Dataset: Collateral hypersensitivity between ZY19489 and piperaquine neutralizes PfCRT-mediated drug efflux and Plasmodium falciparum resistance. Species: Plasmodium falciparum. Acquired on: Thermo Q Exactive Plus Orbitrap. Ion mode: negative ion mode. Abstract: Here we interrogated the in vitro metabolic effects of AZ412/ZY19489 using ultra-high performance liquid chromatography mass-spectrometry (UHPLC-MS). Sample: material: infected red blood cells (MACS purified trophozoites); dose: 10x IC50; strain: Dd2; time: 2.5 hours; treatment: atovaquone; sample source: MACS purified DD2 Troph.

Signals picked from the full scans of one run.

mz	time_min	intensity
349.222	20.32	1.0e5
459.288	20.32	8.7e4
408.296	20.32	8.0e4
750.986	20.32	7.9e4
393.248	20.32	7.7e4
361.272	20.33	7.0e5
264.197	20.33	5.3e5
365.282	20.33	4.4e5
457.366	20.33	1.7e5
403.255	20.33	1.3e5
301.250	20.33	9.1e4
274.145	20.33	7.2e4
616.545	20.34	1.2e5
398.234	20.34	1.1e5
426.323	20.34	9.5e4
428.277	20.34	8.1e4
455.277	20.34	7.7e4
464.303	20.35	4.7e5
368.201	20.35	2.0e5
387.287	20.35	1.6e5
358.239	20.35	1.3e5
321.204	20.35	1.1e5
268.229	20.35	9.1e4
352.264	20.35	7.1e4
397.238	20.35	6.9e4
310.239	20.36	5.6e5
355.297	20.36	5.1e5
294.208	20.36	3.2e5
291.161	20.36	2.5e5
263.166	20.36	2.1e5
571.167	20.36	2.0e5
416.265	20.36	9.2e4
373.250	20.36	8.1e4
323.271	20.36	7.8e4
315.255	20.36	7.8e4
377.282	20.36	7.4e4
383.264	20.36	7.3e4
395.329	20.36	7.3e4
465.298	20.37	5.6e5
281.224	20.37	3.2e5
338.271	20.37	2.8e5
433.346	20.37	2.1e5
361.250	20.37	2.0e5
254.249	20.37	8.4e4
265.193	20.37	7.6e4
445.321	20.38	1.6e5
367.213	20.38	1.2e5
476.357	20.38	7.4e4
503.314	20.38	7.3e4
453.298	20.39	3.6e5
424.344	20.39	2.7e5
294.244	20.39	2.4e5
285.208	20.39	2.1e5
329.282	20.39	1.6e5
370.345	20.39	1.4e5
313.239	20.39	1.3e5
386.292	20.39	9.5e4
429.253	20.39	9.5e4
358.280	20.39	9.3e4
373.335	20.39	7.7e4
716.525	20.39	7.2e4
429.370	20.40	2.3e5
484.376	20.40	2.2e5
332.201	20.40	2.0e5
378.266	20.40	1.6e5
434.292	20.40	1.5e5
377.258	20.40	1.5e5
508.413	20.40	9.4e4
447.336	20.40	9.1e4
307.203	20.40	8.9e4
431.305	20.40	8.5e4
380.329	20.40	8.4e4
497.324	20.40	8.4e4
275.166	20.40	8.1e4
458.269	20.40	8.1e4
482.332	20.40	8.0e4
337.323	20.40	7.7e4
480.345	20.40	7.5e4
415.261	20.40	7.5e4
448.308	20.41	6.2e5
334.287	20.41	1.5e5
556.470	20.41	1.5e5
460.333	20.41	1.0e5
286.239	20.41	8.0e4
496.413	20.41	7.3e4
370.264	20.42	4.7e5
380.293	20.42	1.3e5
381.248	20.42	7.3e4
465.370	20.43	5.7e5
408.276	20.43	5.6e5
387.243	20.43	4.7e5
412.271	20.43	4.1e5
385.344	20.43	2.3e5
405.254	20.43	2.3e5
414.242	20.43	1.2e5
341.282	20.43	1.0e5
487.319	20.43	9.6e4
484.449	20.43	9.4e4
430.301	20.43	8.9e4
343.297	20.43	7.5e4
